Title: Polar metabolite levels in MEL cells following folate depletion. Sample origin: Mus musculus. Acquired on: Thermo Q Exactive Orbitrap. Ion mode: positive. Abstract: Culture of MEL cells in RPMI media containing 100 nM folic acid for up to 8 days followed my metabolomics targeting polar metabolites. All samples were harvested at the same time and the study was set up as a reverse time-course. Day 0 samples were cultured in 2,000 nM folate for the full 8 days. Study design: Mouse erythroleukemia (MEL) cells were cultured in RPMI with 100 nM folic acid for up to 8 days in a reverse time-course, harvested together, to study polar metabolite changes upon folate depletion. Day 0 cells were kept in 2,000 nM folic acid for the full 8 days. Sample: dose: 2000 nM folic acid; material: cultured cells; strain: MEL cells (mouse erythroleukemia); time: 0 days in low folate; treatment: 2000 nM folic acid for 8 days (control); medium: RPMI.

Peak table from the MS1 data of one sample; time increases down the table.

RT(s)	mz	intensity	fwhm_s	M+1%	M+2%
320	238.180	6.4e4	13	-	-
321	182.104	1.5e5	19	-	-
321	183.149	1.4e5	154	-	-
321	160.152	8.6e4	36	-	-
322	384.403	2.0e5	36	-	-
323	73.076	1.4e5	10	-	-
323	83.060	1.1e5	62	-	-
323	269.211	8.9e4	115	-	-
323	229.101	8.7e4	16	-	-
323	153.051	6.1e4	16	-	-
323	203.183	6.0e4	13	-	-
324	172.097	6.6e4	28	-	-
324	138.049	6.3e4	13	-	-
324	190.126	6.0e4	23	-	-
326	173.092	2.7e5	16	-	-
326	132.096	1.1e5	10	-	-
326	180.102	6.7e4	9	-	-
326	148.097	6.6e4	32	-	-
326	420.125	5.9e4	22	-	-
327	144.102	1.6e5	22	-	-
327	140.082	1.5e5	13	-	-
327	145.097	1.0e5	12	-	-
327	273.157	8.9e4	10	-	-
327	164.044	6.2e4	17	-	-
327	429.279	6.2e4	46	-	-
327	101.071	6.1e4	7	-	-
327	258.108	5.8e4	13	-	-
329	132.107	1.5e5	14	-	-
329	189.087	7.9e4	33	-	-
329	342.227	7.4e4	14	-	-
329	246.133	7.3e4	36	-	-
329	257.153	6.9e4	13	-	-
329	195.088	6.9e4	10	-	-
330	138.122	1.5e5	17	-	-
330	98.071	1.2e5	6	-	-
330	773.623	8.8e4	39	-	-
330	111.055	8.7e4	20	-	-
330	290.123	8.1e4	39	-	-
330	268.140	7.2e4	12	-	-
330	283.190	6.7e4	32	-	-
330	199.049	6.3e4	6	-	-
330	129.066	6.0e4	19	-	-
332	172.115	5.1e5	407	-	-
332	176.066	3.0e5	19	-	-
332	129.105	2.3e5	6	-	-
332	469.436	1.5e5	15	-	-
332	290.134	9.5e4	24	-	-
332	170.118	8.7e4	23	-	-
332	134.109	6.5e4	13	-	-
332	156.102	6.2e4	11	-	-
332	388.254	5.9e4	4	-	-
332	747.572	5.9e4	13	-	-
332	259.982	5.8e4	10	-	-
333	209.092	3.0e5	20	-	-
333	200.164	2.2e5	298	-	-
333	370.233	2.0e5	15	19	-
333	134.106	1.3e5	17	-	-
333	216.058	1.1e5	22	-	-
333	156.077	8.9e4	30	-	-
333	785.587	7.9e4	14	-	-
333	772.584	7.7e4	13	-	-
333	770.604	7.3e4	17	-	-
333	250.051	7.2e4	16	-	-
333	70.065	7.2e4	20	-	-
333	245.234	6.4e4	13	-	-
334	221.092	2.4e5	19	-	-
334	243.170	1.6e5	23	-	-
334	141.123	1.2e5	11	-	-
334	132.062	6.0e4	14	-	-
334	707.540	5.9e4	14	-	-
334	251.068	5.8e4	16	-	-
336	132.107	1.8e5	13	-	-
336	212.164	1.2e5	217	-	-
336	132.109	9.4e4	6	-	-
336	284.331	8.7e4	4	-	-
336	100.112	8.6e4	94	-	-
336	242.158	7.9e4	37	-	-
336	200.128	7.0e4	35	-	-
336	86.060	6.1e4	6	-	-
336	260.186	5.9e4	6	-	-
337	91.743	7.6e4	22	-	-
337	377.203	7.1e4	9	-	-
337	194.103	7.0e4	14	-	-
337	103.956	6.4e4	11	-	-
337	156.138	6.2e4	19	-	-
337	142.086	5.8e4	16	-	-
339	259.103	5.3e5	16	11	-
339	128.045	1.2e5	16	-	-
339	139.115	1.2e5	7	-	-
339	332.145	1.1e5	8	-	-
339	133.099	1.1e5	17	-	-
339	257.153	1.1e5	9	-	-
339	254.175	1.0e5	6	-	-
339	261.121	9.1e4	19	-	-
339	238.180	7.0e4	23	-	-
339	550.629	6.0e4	14	-	-
339	102.091	5.9e4	6	-	-
339	193.095	5.9e4	17	-	-
340	648.461	7.4e4	24	-	-
340	256.227	6.0e4	10	-	-
342	281.086	7.5e4	9	-	-
342	196.072	6.2e4	19	-	-
342	150.027	6.0e4	6	-	-
342	160.181	5.9e4	6	-	-
342	155.118	5.9e4	10	-	-
343	164.092	1.2e5	16	-	-
343	146.081	9.3e4	20	-	-
343	126.066	7.1e4	27	-	-
343	143.040	6.7e4	14	-	-
343	388.254	5.9e4	6	-	-
344	330.059	9.9e4	48	-	-
344	125.082	9.0e4	9	-	-
345	344.163	2.5e5	29	-	-
346	159.169	6.9e4	24	-	-
346	136.022	6.4e4	16	-	-
347	144.982	7.3e5	9	-	-
347	162.068	3.5e5	6	-	-
347	339.264	2.7e5	307	-	-
347	88.051	1.6e5	13	-	-
347	162.067	1.0e5	14	-	-
347	162.063	7.7e4	6	-	-
349	148.025	7.9e4	11	-	-
349	155.107	7.9e4	100	-	-
349	103.956	6.0e4	10	-	-
349	205.086	5.9e4	11	-	-
349	228.142	5.8e4	9	-	-
350	162.069	4.4e5	11	-	-
350	160.153	8.8e4	24	-	-
350	125.107	7.3e4	65	-	-
350	123.040	7.0e4	16	-	-
350	730.537	6.6e4	17	-	-
352	132.096	1.1e5	17	-	-
352	238.180	6.9e4	10	-	-
352	252.053	6.1e4	14	-	-
353	206.040	2.4e5	23	-	-
353	146.053	1.4e5	26	-	-
353	340.268	6.7e4	14	-	-
353	168.077	6.6e4	6	-	-
353	360.311	6.6e4	24	-	-
353	214.099	5.8e4	6	-	-
354	162.131	1.2e5	20	-	-
354	241.059	7.8e4	39	-	-
354	129.139	7.3e4	20	-	-
354	193.159	6.6e4	16	-	-
356	210.196	5.8e5	180	-	-
356	223.093	5.6e5	11	-	-
356	126.054	4.1e5	16	-	-
356	167.154	3.2e5	266	-	-
356	143.056	1.6e5	16	-	-
356	115.061	1.4e5	16	-	-
356	300.120	1.1e5	10	-	-
356	355.116	9.9e4	3	-	-
356	719.577	9.7e4	13	-	-
356	257.153	8.6e4	9	-	-
356	345.167	7.1e4	6	-	-
356	282.221	6.5e4	4	-	-
356	253.979	6.4e4	4	-	-
356	133.133	6.4e4	11	-	-
356	295.154	6.3e4	7	-	-
357	84.044	6.7e5	23	-	-
357	184.058	4.4e5	23	-	-
357	163.073	2.5e5	20	-	-
357	168.090	1.9e5	14	-	-
357	273.119	1.8e5	11	-	-
357	128.058	1.4e5	17	-	-
357	183.168	1.3e5	121	-	-
357	117.074	1.3e5	20	-	-
357	91.743	9.7e4	10	-	-
357	198.112	9.7e4	158	-	-
357	141.123	9.3e4	19	-	-
357	117.139	8.1e4	10	-	-
357	151.012	7.6e4	10	-	-
357	745.593	7.3e4	16	-	-
357	311.269	7.1e4	38	-	-
357	238.105	7.0e4	7	-	-
357	704.521	6.4e4	23	-	-
357	268.154	6.3e4	4	-	-
357	240.180	5.8e4	6	-	-
359	131.162	1.5e5	29	-	-
359	576.410	1.2e5	270	-	-
359	133.099	1.2e5	20	-	-
359	139.018	1.0e5	133	-	-
359	211.200	9.5e4	39	-	-
359	331.002	7.8e4	9	-	-
359	226.191	7.8e4	7	-	-
359	473.102	7.3e4	6	-	-
359	285.206	6.5e4	6	-	-
359	284.331	6.0e4	7	-	-
360	370.233	2.6e5	18	22	-
360	98.096	1.1e5	78	-	-
360	139.113	1.0e5	7	-	-
360	371.327	1.0e5	6	-	-
360	228.123	9.2e4	100	-	-
360	162.007	8.6e4	19	-	-
360	748.611	7.9e4	11	-	-
360	180.102	7.4e4	13	-	-
360	307.044	7.2e4	14	-	-
360	813.683	6.4e4	11	-	-
360	258.170	5.8e4	7	-	-
362	190.107	4.9e5	99	-	-
